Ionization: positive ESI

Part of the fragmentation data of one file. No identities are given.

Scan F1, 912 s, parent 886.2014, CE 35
845.1878 = 9
845.4362 = 22
845.6873 = 18
845.9369 = 14
846.1888 = 7
851.4353 = 8
851.6874 = 11
857.4363 = 7
861.9404 = 11
862.1907 = 7
862.4396 = 7
864.6897 = 14
864.9395 = 29
865.1896 = 25
865.4409 = 16
867.4403 = 10
867.9381 = 10
868.1899 = 12
868.4395 = 12
872.1916 = 48
872.4420 = 100
872.6923 = 90
872.9429 = 61
873.1925 = 27
873.4439 = 17
876.6932 = 8
876.9428 = 9
877.1938 = 6

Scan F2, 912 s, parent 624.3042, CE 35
353.1817 = 19
566.9270 = 44
567.2615 = 32
567.5951 = 16
572.6755 = 11
572.8760 = 10
588.0559 = 11
594.0960 = 10
594.2944 = 19
594.4942 = 21
594.6940 = 18
597.6969 = 67
597.8973 = 100
598.0976 = 83
598.2983 = 49
598.4982 = 23
604.4990 = 11
607.9026 = 28
608.1028 = 38
608.3036 = 41
608.5039 = 19
608.7035 = 11
613.6965 = 15
613.8963 = 17
614.0964 = 18
614.2944 = 13
614.8983 = 12
617.2983 = 11

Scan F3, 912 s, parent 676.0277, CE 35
459.7181 = 16
460.2197 = 8
463.7914 = 5
464.2922 = 2
477.7888 = 8
478.2904 = 4
492.2297 = 2
510.2296 = 6
526.3155 = 2
536.7554 = 100
537.2569 = 52
537.7582 = 13
545.8205 = 2
554.8267 = 6
555.3271 = 4
563.2802 = 2
564.1069 = 3
593.2968 = 4
603.3533 = 3
609.2988 = 2
621.8100 = 5
622.3093 = 3

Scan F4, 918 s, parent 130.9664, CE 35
72.9369 = 1
74.0963 = 2
84.0444 = 13
84.0807 = 12
85.0476 = 1
85.0645 = 1
85.0840 = 1
88.0756 = 1
88.9525 = 3
89.9397 = 5
90.0548 = 1
103.0541 = 1
107.9502 = 5
112.0757 = 3
112.9557 = 1
113.0596 = 1
113.9635 = 2
114.0548 = 1
114.9714 = 1
120.0235 = 2
125.9609 = 2
126.9714 = 1
130.9664 = 100

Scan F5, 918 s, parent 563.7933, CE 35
201.0872 = 100
202.0908 = 7
242.1502 = 10
246.1563 = 10
314.1711 = 14
332.6637 = 44
333.1650 = 11
397.1911 = 55
397.8608 = 10
426.2035 = 8
490.2172 = 26
490.7189 = 11
527.7681 = 18
528.2698 = 10
530.4475 = 29
530.6144 = 57
530.7815 = 40
530.9482 = 25
531.1149 = 13
546.7592 = 7
547.4566 = 13
547.6239 = 12
548.9518 = 10
549.1196 = 19
549.2863 = 15
549.4537 = 9
553.2943 = 12
553.4610 = 9

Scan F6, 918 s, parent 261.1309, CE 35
217.1049 = 3
219.8976 = 65
237.8694 = 3
237.9082 = 100
238.9105 = 4
243.1007 = 10
243.2106 = 7
255.9187 = 10

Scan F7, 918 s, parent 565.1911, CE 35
432.1314 = 2
440.1429 = 4
454.1406 = 12
482.6517 = 17
483.1469 = 15
491.6570 = 100
492.1572 = 39
492.6580 = 8
542.6809 = 6
543.1819 = 3
547.6734 = 2
556.1856 = 8
556.6796 = 12
557.1799 = 4

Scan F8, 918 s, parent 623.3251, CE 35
240.1338 = 10
246.1556 = 10
324.6656 = 23
335.2075 = 12
353.2179 = 11
389.1871 = 11
462.2824 = 12
490.2774 = 26
535.2721 = 9
535.5227 = 9
559.3041 = 26
559.8052 = 16
563.5432 = 8
563.7937 = 10
581.2932 = 13
587.2881 = 100
587.7891 = 56
588.2897 = 23
595.2850 = 17
595.7855 = 9
601.3119 = 15
605.5659 = 24
605.8163 = 32
606.0668 = 24
606.3171 = 12
606.8409 = 29
607.3416 = 21
607.8419 = 9

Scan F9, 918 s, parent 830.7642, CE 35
462.2817 = 27
490.2767 = 33
587.2874 = 22
619.3197 = 41
630.8033 = 35
631.3043 = 23
687.3445 = 30
687.8466 = 21
713.3600 = 79
713.6941 = 83
714.0282 = 48
714.3583 = 18
732.4044 = 36
751.0546 = 35
751.3912 = 100
751.7242 = 22
751.8941 = 46
752.3941 = 22
801.0817 = 20
801.4148 = 25
801.7479 = 20
807.0849 = 65
807.4180 = 89
807.7530 = 52
808.0866 = 22
815.9142 = 45
816.4158 = 36
816.9159 = 15

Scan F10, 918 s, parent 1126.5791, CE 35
915.4963 = 4
936.8270 = 4
1038.5563 = 6
1038.8899 = 10
1039.2238 = 8
1043.0695 = 4
1059.8890 = 5
1060.2228 = 7
1060.5576 = 8
1060.8907 = 5
1075.9001 = 5
1076.2343 = 6
1076.5685 = 4
1081.5712 = 5
1081.9041 = 9
1082.2371 = 6
1082.5704 = 4
1094.2383 = 5
1099.2476 = 6
1099.5789 = 15
1099.9124 = 21
1100.2446 = 19
1100.5773 = 9
1105.2532 = 36
1105.5841 = 88
1105.9142 = 100
1106.2458 = 54
1106.5782 = 14

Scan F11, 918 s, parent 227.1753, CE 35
82.0650 = 10
100.1120 = 10
110.0599 = 14
111.0439 = 5
117.1385 = 4
164.1453 = 15
172.1569 = 5
184.1569 = 4
204.1726 = 4
205.1805 = 6
209.1648 = 11
210.1489 = 7
213.1779 = 100
214.1809 = 2
218.1701 = 28

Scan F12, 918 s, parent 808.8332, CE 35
354.0691 = 3
388.2301 = 4
424.1459 = 3
442.1565 = 12
445.2514 = 39
446.2543 = 7
499.1781 = 4
540.1333 = 8
574.2941 = 43
575.2967 = 9
596.1943 = 4
614.2050 = 9
645.3312 = 75
646.3339 = 18
666.8123 = 18
667.3136 = 11
688.2936 = 3
712.1822 = 12
743.2626 = 4
750.8387 = 15
751.3404 = 8
758.4154 = 36
759.4174 = 8
759.8442 = 100
760.3453 = 70
760.8464 = 19
761.2729 = 20
762.2757 = 6

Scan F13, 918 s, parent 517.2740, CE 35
316.1505 = 15
455.7712 = 96
456.2726 = 47
459.2484 = 13
475.7645 = 23
476.0152 = 17
489.2577 = 18
489.4587 = 31
489.6592 = 18
498.2629 = 27
498.4627 = 41
498.6628 = 27
498.8635 = 15
501.0266 = 15
501.2779 = 15
503.2594 = 56
503.4596 = 83
503.6601 = 54
503.8606 = 28
506.6649 = 68
506.8642 = 100
507.0645 = 82
507.2637 = 44
507.4643 = 15
510.0694 = 52
510.2696 = 42
510.4692 = 14
510.7952 = 19

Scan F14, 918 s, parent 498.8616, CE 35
310.1637 = 5
324.6661 = 38
325.1673 = 12
352.7082 = 5
366.7056 = 6
389.1876 = 6
391.8611 = 35
392.1952 = 20
404.8961 = 8
405.2301 = 5
410.8997 = 5
420.8716 = 5
430.9130 = 7
433.9065 = 5
434.2404 = 4
439.9104 = 11
440.2448 = 8
466.2579 = 9
472.2615 = 15
472.9298 = 5
482.2198 = 100
482.7207 = 45
483.2208 = 16
483.7213 = 4
484.6538 = 5
484.8541 = 6
485.0545 = 4
490.2774 = 9

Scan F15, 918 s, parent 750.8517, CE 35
259.0924 = 9
277.1181 = 25
295.1287 = 9
358.1606 = 8
406.1606 = 14
424.1711 = 15
480.7302 = 6
523.2396 = 8
530.2643 = 13
530.7632 = 8
539.2698 = 14
539.7710 = 7
594.7856 = 11
595.2839 = 10
603.7911 = 30
604.2920 = 19
618.7779 = 8
651.2977 = 11
654.3147 = 12
654.8161 = 8
659.3069 = 18
659.8038 = 23
660.3033 = 11
668.3122 = 100
668.8132 = 74
669.3143 = 25
704.3358 = 6
722.3466 = 10

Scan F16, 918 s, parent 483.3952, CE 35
173.0922 = 5
201.0871 = 7
246.1562 = 6
327.1468 = 7
332.6633 = 7
365.1855 = 5
397.1853 = 13
397.6864 = 5
422.6992 = 22
423.2010 = 7
449.0491 = 4
452.4518 = 82
452.6518 = 100
452.8519 = 64
453.0524 = 31
453.2529 = 12
454.4478 = 7
454.6978 = 11
454.8483 = 6
455.0489 = 4
458.0503 = 12
458.2178 = 93
458.2508 = 15
458.4507 = 9
458.7190 = 41
459.2202 = 10
461.7059 = 17
462.2074 = 7

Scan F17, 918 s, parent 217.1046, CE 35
80.9475 = 10
126.0910 = 14
155.0700 = 5
173.0795 = 3
176.9717 = 100
178.2295 = 2
190.0032 = 14
194.9823 = 20
198.1123 = 39
199.1146 = 4
199.9877 = 15
200.0915 = 3
200.1279 = 14
208.0140 = 29

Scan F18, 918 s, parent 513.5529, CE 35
166.0862 = 23
197.1282 = 6
277.1182 = 13
409.1551 = 50
409.6566 = 19
432.8432 = 24
433.1774 = 12
437.1804 = 7
452.5223 = 28
452.8562 = 18
453.1911 = 9
458.5262 = 11
458.8604 = 6
466.6681 = 10
467.1695 = 5
473.2825 = 26
476.2245 = 8
492.2127 = 8
492.5469 = 5
495.5418 = 9
495.8753 = 8
499.7026 = 5
501.5450 = 100
501.8789 = 72
502.2131 = 32
502.5478 = 11
507.5487 = 24
507.8829 = 9

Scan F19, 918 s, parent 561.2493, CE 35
193.0442 = 1
195.0599 = 5
221.0756 = 2
237.0704 = 2
239.0861 = 16
243.1199 = 4
253.1019 = 1
265.1016 = 8
281.0966 = 1
283.1123 = 10
287.1460 = 6
297.1281 = 1
309.1279 = 9
327.1385 = 3
331.1720 = 2
353.1541 = 2
371.1648 = 5
397.1810 = 1
415.1907 = 2
459.2170 = 21
460.2210 = 2
493.2610 = 1
517.2219 = 1
517.2851 = 10
521.2562 = 9
541.2432 = 2
543.2378 = 5
561.2487 = 100

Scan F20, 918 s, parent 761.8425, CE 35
277.1181 = 5
446.1529 = 9
476.2259 = 4
545.2207 = 4
589.3089 = 4
605.7761 = 13
606.2767 = 8
607.3184 = 5
614.7812 = 15
615.2828 = 8
640.7792 = 14
641.2802 = 7
670.2969 = 42
670.7980 = 30
671.2963 = 11
679.3023 = 48
679.8036 = 28
680.3025 = 8
697.3198 = 5
697.8225 = 4
704.3356 = 7
722.3464 = 6
743.8310 = 13
744.3290 = 18
744.8259 = 12
752.8363 = 100
753.3376 = 45
753.8384 = 6

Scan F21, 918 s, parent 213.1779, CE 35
83.0849 = 4
100.1116 = 67
101.1149 = 4
111.0436 = 4
117.1382 = 14
127.0862 = 2
128.0702 = 6
139.0863 = 3
140.0703 = 3
141.1144 = 61
147.1164 = 2
155.1119 = 39
172.1568 = 27
182.1538 = 22
183.1572 = 2
192.1382 = 4
199.1804 = 100
200.1839 = 10
204.1726 = 3
205.1663 = 6

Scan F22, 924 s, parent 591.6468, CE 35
499.1075 = 10
509.6115 = 7
518.6154 = 7
536.6341 = 22
540.1456 = 17
547.6492 = 13
548.1495 = 10
549.6242 = 19
550.1264 = 9
553.1339 = 7
555.6352 = 11
560.6458 = 26
561.1414 = 27
561.6412 = 14
562.1395 = 37
562.6406 = 16
569.6503 = 84
570.1508 = 42
570.6513 = 10
573.6359 = 6
574.1346 = 25
574.6325 = 26
575.1309 = 12
582.1445 = 8
582.6417 = 73
583.1409 = 100
583.6396 = 43
584.1364 = 10

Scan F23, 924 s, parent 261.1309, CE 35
120.0806 = 3
136.0756 = 2
155.0702 = 2
214.1435 = 10
214.1801 = 4
217.1046 = 3
219.8976 = 30
219.9907 = 5
232.0391 = 2
233.1284 = 3
233.1646 = 3
237.9082 = 100
238.0016 = 4
238.0389 = 3
238.9099 = 4
238.9457 = 4
239.0743 = 2
242.0844 = 7
242.1386 = 45
242.1749 = 5
243.0872 = 3
243.1009 = 10
243.1132 = 3
243.1409 = 9
243.2106 = 8
244.0964 = 2
255.9188 = 14

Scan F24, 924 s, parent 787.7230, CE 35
294.1451 = 36
639.8108 = 24
640.3118 = 24
684.0063 = 28
684.3404 = 28
690.0105 = 21
695.8246 = 21
704.3320 = 89
704.8324 = 100
705.3342 = 41
729.7000 = 31
730.0367 = 28
730.3683 = 24
733.0294 = 43
733.3642 = 43
733.6970 = 32
739.0331 = 51
739.3671 = 55
739.7010 = 39
750.0278 = 32
750.3614 = 30
750.6963 = 20
760.7167 = 27
766.3901 = 57
766.7234 = 66
767.0558 = 42
776.0456 = 30
776.3772 = 19

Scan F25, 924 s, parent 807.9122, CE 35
283.1394 = 6
311.1342 = 11
382.1714 = 6
385.2439 = 10
541.3450 = 8
601.7956 = 7
602.2973 = 3
615.7930 = 37
616.2942 = 21
616.7947 = 5
682.3263 = 9
688.4147 = 9
692.8305 = 4
701.8358 = 6
702.3371 = 5
728.3670 = 19
728.8679 = 13
729.3700 = 4
742.3649 = 11
742.8651 = 9
751.3698 = 100
751.8707 = 69
752.3714 = 20
783.9012 = 4
785.4382 = 5
798.9064 = 12
799.4042 = 12
799.9027 = 4

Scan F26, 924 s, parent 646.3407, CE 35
316.1504 = 15
333.1664 = 6
351.1769 = 5
541.2977 = 26
542.3005 = 7
588.5603 = 11
588.8106 = 16
589.0605 = 11
593.0627 = 81
593.3131 = 100
593.5637 = 68
593.8142 = 29
594.0646 = 10
617.8294 = 6
618.0809 = 9
618.3310 = 6
620.3256 = 23
620.5761 = 29
620.8272 = 21
621.0773 = 9
624.3284 = 6
633.3254 = 5
633.5757 = 9
633.8261 = 7
637.5816 = 15
637.8309 = 23
638.0809 = 17
638.3311 = 9

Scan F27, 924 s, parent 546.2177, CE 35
166.0859 = 20
177.1019 = 11
223.1075 = 100
224.1108 = 9
240.1339 = 5
334.1393 = 20
352.1499 = 28
382.1719 = 30
463.1818 = 5
463.6775 = 17
464.1789 = 9
481.1931 = 11
497.1990 = 35
498.2034 = 4
514.2093 = 8
514.7036 = 14
515.2026 = 5
519.6943 = 4
523.2144 = 30
523.7127 = 19
524.2106 = 5
528.2069 = 25
528.5138 = 4
528.7004 = 58
529.1987 = 36
529.6982 = 9
537.2119 = 39
537.7099 = 11

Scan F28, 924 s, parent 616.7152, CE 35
437.1811 = 36
505.6074 = 12
545.7961 = 10
550.0486 = 30
550.2992 = 38
550.5498 = 23
566.2240 = 82
567.2270 = 20
571.3209 = 87
571.5715 = 100
571.8220 = 67
572.0724 = 31
572.3234 = 11
573.8165 = 15
574.0672 = 19
574.3181 = 14
578.3194 = 67
578.5701 = 83
578.8206 = 50
579.0711 = 26
583.0722 = 11
588.3225 = 11
592.5747 = 22
592.8255 = 30
593.0757 = 19
600.3135 = 11
600.5141 = 14
600.7147 = 12

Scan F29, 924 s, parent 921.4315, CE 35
418.1928 = 25
461.2394 = 7
468.2084 = 7
489.2299 = 37
504.2451 = 18
544.2400 = 8
602.3138 = 12
605.2928 = 10
615.2772 = 19
633.2875 = 88
634.2914 = 14
658.2812 = 6
672.2986 = 17
690.3092 = 45
719.3365 = 6
729.3203 = 39
730.3227 = 7
747.3305 = 86
748.3333 = 18
749.3826 = 16
786.3413 = 59
787.3445 = 8
804.3519 = 100
805.3546 = 21
875.4254 = 7
885.4103 = 23
903.4202 = 91
904.4232 = 17

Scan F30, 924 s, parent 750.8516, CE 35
259.0904 = 6
274.0902 = 5
277.1165 = 17
295.1273 = 6
358.1593 = 5
406.1592 = 11
424.1700 = 12
523.2384 = 7
530.2635 = 9
530.7627 = 5
539.2688 = 8
594.7846 = 9
595.2850 = 8
603.7904 = 21
604.2915 = 12
618.7776 = 6
651.2972 = 9
654.3143 = 9
659.3060 = 17
659.8034 = 17
660.3022 = 9
668.3116 = 100
668.8128 = 54
669.3137 = 13
684.7011 = 10
685.0351 = 10
685.3696 = 6
722.3466 = 7

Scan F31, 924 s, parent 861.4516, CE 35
316.1498 = 24
333.1658 = 7
351.1767 = 6
541.2973 = 33
542.3002 = 8
654.3816 = 14
772.8787 = 5
773.3809 = 5
782.4765 = 10
784.4105 = 22
784.7448 = 27
785.0786 = 17
785.4134 = 8
790.4141 = 75
790.7481 = 100
791.0821 = 65
791.4159 = 27
826.7645 = 8
827.0987 = 9
827.4343 = 5
831.7684 = 7
832.1018 = 11
836.9090 = 8
844.0988 = 5
844.4332 = 7
849.7742 = 15
850.1069 = 18
850.4391 = 13

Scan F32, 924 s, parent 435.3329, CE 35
182.1533 = 3
209.1643 = 28
210.1482 = 21
226.1908 = 48
227.1942 = 3
228.1587 = 5
309.2532 = 3
335.2441 = 7
336.2277 = 100
337.2308 = 11
417.3222 = 29
418.3256 = 4

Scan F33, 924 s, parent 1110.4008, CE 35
497.1989 = 8
611.2415 = 15
616.1559 = 10
722.2738 = 6
723.2604 = 7
740.2845 = 100
741.2867 = 32
824.3057 = 16
851.3164 = 13
852.3021 = 30
853.3042 = 10
869.3269 = 76
870.3289 = 30
871.3302 = 7
909.3234 = 20
910.3249 = 8
926.3494 = 31
927.3455 = 19
998.4964 = 8
1043.5385 = 12
1043.8702 = 9
1056.3928 = 6
1073.4170 = 40
1074.4078 = 53
1075.4080 = 20
1091.4274 = 58
1092.4299 = 30
1093.4425 = 10

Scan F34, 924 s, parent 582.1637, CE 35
197.1285 = 39
353.1818 = 100
476.2495 = 47
476.5834 = 37
489.0001 = 22
545.2875 = 30
545.4292 = 21
547.7176 = 45
547.8602 = 50
548.0037 = 37
548.1451 = 23
548.2856 = 30
548.4268 = 35
548.5692 = 32
548.7123 = 26
550.7151 = 34
550.8574 = 65
551.0009 = 75
551.1442 = 52
551.2878 = 31
568.1604 = 28
568.3015 = 25
568.4442 = 23
570.4480 = 27
570.5911 = 59
570.7336 = 60
570.8765 = 55
571.0194 = 31

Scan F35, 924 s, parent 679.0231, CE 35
631.8338 = 14
632.0007 = 14
639.6648 = 14
642.3338 = 28
642.5004 = 57
642.6672 = 59
642.8339 = 49
643.0007 = 27
643.1674 = 13
645.3342 = 15
645.5013 = 27
645.6681 = 32
645.8360 = 24
651.3310 = 19
651.6656 = 19
662.6870 = 17
662.8530 = 15
663.3502 = 18
663.6005 = 16
665.3556 = 37
665.5226 = 79
665.6895 = 100
665.8555 = 70
666.0236 = 46
666.1899 = 21
668.5231 = 18
668.6902 = 20
668.8575 = 17

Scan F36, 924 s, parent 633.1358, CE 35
242.1500 = 14
246.1562 = 11
324.6659 = 33
389.1877 = 11
391.8607 = 16
482.2195 = 11
512.7985 = 14
513.3005 = 11
538.7610 = 11
581.3337 = 11
581.8277 = 13
587.2878 = 100
587.7893 = 59
588.2902 = 25
595.2847 = 19
595.7839 = 12
597.3298 = 12
607.1158 = 14
607.3160 = 21
610.7184 = 11
610.9193 = 12
619.1288 = 22
619.3283 = 22
619.5288 = 13
621.7981 = 13
624.6593 = 20
624.9935 = 17
626.3281 = 11

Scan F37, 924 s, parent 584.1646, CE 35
433.0846 = 5
442.0897 = 10
459.1164 = 3
473.1137 = 14
497.1986 = 3
502.1228 = 7
511.1313 = 15
526.6509 = 3
535.1649 = 3
552.1724 = 7
552.6617 = 4
553.1649 = 4
553.6575 = 4
561.1620 = 4
561.6663 = 12
562.1687 = 7
562.6612 = 3
566.1536 = 13
566.2202 = 8
566.6486 = 18
567.1475 = 10
567.2233 = 3
567.6453 = 3
574.6586 = 4
575.1590 = 100
575.6555 = 71
576.1548 = 22
576.6526 = 3

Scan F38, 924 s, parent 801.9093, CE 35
375.1874 = 5
446.2240 = 3
447.1875 = 4
575.2451 = 10
576.2479 = 2
614.8182 = 3
655.3523 = 4
672.3358 = 3
680.8453 = 6
681.3476 = 4
688.3296 = 3
689.3136 = 5
706.3399 = 100
707.3428 = 30
708.3452 = 3
736.3616 = 25
736.8621 = 17
737.3636 = 4
768.4354 = 11
784.3959 = 2

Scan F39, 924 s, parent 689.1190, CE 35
631.8238 = 12
632.0748 = 9
649.3421 = 28
649.5928 = 36
649.8430 = 27
650.0941 = 12
650.6528 = 10
650.9877 = 8
652.8443 = 11
653.0963 = 15
656.3408 = 31
656.5910 = 44
656.8410 = 38
657.0921 = 17
659.8437 = 12
660.0952 = 17
660.3463 = 12
660.5997 = 8
673.3561 = 18
673.6067 = 23
673.8580 = 21
674.1075 = 9
677.6125 = 75
677.8634 = 100
678.1138 = 82
678.3645 = 38
678.6152 = 16
680.3586 = 9

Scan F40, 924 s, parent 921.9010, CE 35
359.1380 = 5
472.2219 = 8
524.2831 = 3
543.1862 = 6
561.1961 = 8
593.2578 = 2
610.2829 = 9
611.2855 = 2
646.2858 = 5
656.2702 = 13
657.2566 = 8
674.2807 = 72
675.2839 = 18
676.2820 = 3
677.9751 = 3
684.3004 = 2
785.3944 = 7
788.8739 = 2
789.9898 = 7
811.8669 = 3
812.3610 = 7
820.8714 = 100
821.3726 = 73
821.8737 = 26
886.3585 = 3
890.4030 = 4
904.3839 = 2
904.8826 = 3

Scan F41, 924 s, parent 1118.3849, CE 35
611.2416 = 2
740.2846 = 17
741.2869 = 5
793.1967 = 3
824.3061 = 4
869.3275 = 29
870.3304 = 9
909.3253 = 2
922.2379 = 3
926.3492 = 12
927.3490 = 5
970.3499 = 3
1073.4172 = 16
1074.4080 = 20
1075.4091 = 7
1082.3386 = 6
1083.3397 = 3
1091.4279 = 100
1092.4302 = 49
1093.4321 = 12
1100.3531 = 14
1101.3535 = 3

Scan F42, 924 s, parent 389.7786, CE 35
120.0805 = 13
166.0860 = 5
223.1074 = 5
232.0841 = 4
240.1340 = 6
268.0753 = 5
290.0989 = 5
311.1004 = 18
317.0855 = 6
325.0978 = 100
326.0903 = 13
334.1032 = 21
346.1069 = 4
354.0697 = 4
367.1089 = 4
368.4395 = 4
368.7681 = 12
369.1022 = 7
372.2308 = 13
374.4435 = 9
374.7749 = 8
376.0639 = 4
376.1234 = 18
377.7716 = 8
378.1000 = 29
378.4324 = 18
378.7648 = 7
381.1056 = 16

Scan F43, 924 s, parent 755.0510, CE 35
421.1862 = 19
473.7182 = 30
474.2199 = 13
490.2768 = 18
550.2283 = 11
559.3030 = 23
559.8052 = 11
601.8480 = 10
606.8401 = 34
607.3409 = 27
607.8402 = 10
615.8452 = 67
616.3465 = 44
616.8478 = 12
619.3197 = 19
637.6474 = 11
637.8214 = 12
638.3211 = 10
650.3549 = 21
650.8554 = 17
659.3610 = 100
659.8624 = 69
660.3637 = 21
710.7038 = 11
711.0389 = 11
732.4026 = 19
736.2924 = 68
737.2953 = 21

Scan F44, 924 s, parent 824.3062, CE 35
327.0934 = 9
373.1353 = 13
456.1349 = 12
473.1626 = 57
497.1989 = 9
539.1735 = 7
557.1838 = 27
567.1674 = 11
584.1945 = 18
585.1785 = 38
595.2370 = 12
602.2053 = 100
603.2079 = 11
624.1891 = 11
625.1736 = 11
641.2168 = 10
642.2003 = 31
659.2270 = 36
722.2735 = 9
723.2593 = 35
771.2579 = 7
772.2430 = 10
788.2858 = 8
789.2698 = 30
790.2601 = 12
806.2954 = 64
807.2811 = 74
808.2816 = 11

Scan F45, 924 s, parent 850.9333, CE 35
784.9124 = 6
785.1636 = 5
800.6617 = 4
800.9128 = 8
801.1626 = 7
801.4104 = 4
812.9201 = 3
816.9236 = 4
817.1742 = 8
817.4242 = 7
826.4248 = 4
828.6716 = 5
828.9217 = 4
830.1812 = 5
830.4289 = 16
830.6786 = 19
830.9287 = 14
831.1785 = 9
831.4268 = 5
832.9221 = 5
833.1729 = 9
833.4238 = 6
834.6831 = 64
834.9327 = 100
835.1826 = 89
835.4327 = 49
835.6826 = 24
835.9309 = 7

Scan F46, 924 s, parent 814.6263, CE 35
645.8502 = 15
730.1264 = 16
758.3994 = 24
767.4012 = 19
770.7993 = 26
770.9982 = 35
771.1985 = 25
771.3999 = 19
774.2004 = 31
774.4008 = 66
774.6005 = 81
774.8007 = 66
775.0007 = 32
794.8231 = 17
795.0221 = 22
795.2230 = 22
795.4222 = 16
798.2260 = 26
798.4254 = 68
798.6253 = 70
798.8253 = 60
799.0249 = 31
801.8271 = 43
802.0269 = 78
802.2274 = 100
802.4271 = 80
802.6266 = 40
802.8271 = 22

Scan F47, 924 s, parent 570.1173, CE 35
201.0870 = 17
332.6636 = 25
397.1907 = 33
467.5656 = 9
490.2168 = 30
490.7181 = 17
531.5239 = 11
536.9395 = 11
537.1054 = 10
546.7589 = 11
553.2596 = 14
555.4438 = 11
556.6176 = 14
556.7830 = 14
556.9505 = 17
557.7850 = 10
558.2783 = 12
558.4447 = 12
558.6128 = 9
559.4508 = 55
559.6186 = 100
559.7855 = 98
559.9519 = 47
560.1181 = 27
560.2851 = 16
561.7837 = 9
561.9471 = 10
563.2860 = 21

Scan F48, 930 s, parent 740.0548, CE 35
383.1788 = 3
569.2314 = 58
570.2333 = 17
612.8515 = 6
638.3570 = 5
638.8560 = 3
647.3606 = 11
647.8632 = 8
656.3673 = 7
674.3728 = 5
677.8710 = 7
678.3698 = 6
682.8796 = 41
683.3802 = 28
683.8845 = 9
691.8848 = 17
692.3869 = 13
713.4051 = 5
718.3981 = 29
718.9006 = 23
719.3958 = 6
727.4040 = 100
727.9056 = 69
728.0444 = 7
728.4084 = 28
728.7165 = 7
728.9082 = 3

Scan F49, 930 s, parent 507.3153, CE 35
266.1838 = 12
332.2301 = 2
344.2305 = 8
345.2338 = 1
362.2410 = 9
363.2234 = 1
363.2451 = 1
376.2203 = 19
377.2004 = 2
377.2246 = 2
380.2516 = 31
381.2551 = 3
394.2310 = 6
395.2338 = 1
406.2304 = 1
446.2989 = 2
460.9260 = 2
478.9402 = 3
488.4823 = 1
489.2726 = 1
489.3057 = 4
490.2878 = 22
491.2916 = 4
507.3145 = 100

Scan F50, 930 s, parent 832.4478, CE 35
511.2867 = 9
657.3608 = 18
657.8637 = 14
679.6950 = 7
746.4018 = 10
746.7355 = 7
759.7368 = 6
765.4073 = 60
765.7416 = 56
766.0761 = 32
766.4107 = 13
798.7647 = 12
799.0984 = 14
799.4320 = 7
802.4291 = 12
802.7632 = 16
803.0972 = 11
806.0918 = 11
808.4339 = 80
808.7678 = 100
809.1021 = 63
809.4355 = 23
814.7650 = 9
817.4378 = 34
817.7724 = 37
818.1068 = 23
818.4397 = 15
820.7708 = 7

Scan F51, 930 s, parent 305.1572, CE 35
175.0342 = 13
176.0655 = 6
218.0539 = 3
229.0606 = 3
230.0543 = 30
231.0574 = 3
232.0700 = 15
236.9066 = 4
247.0127 = 4
247.0714 = 10
248.0648 = 100
249.0681 = 12
257.1146 = 4
261.0960 = 10
261.1106 = 4
261.1300 = 4
265.0223 = 3
276.8965 = 6
278.1058 = 4
281.8746 = 8
282.9719 = 6
287.0757 = 7
287.1030 = 8
287.1255 = 10
287.1640 = 4
287.2365 = 8
288.0599 = 10
305.1571 = 9
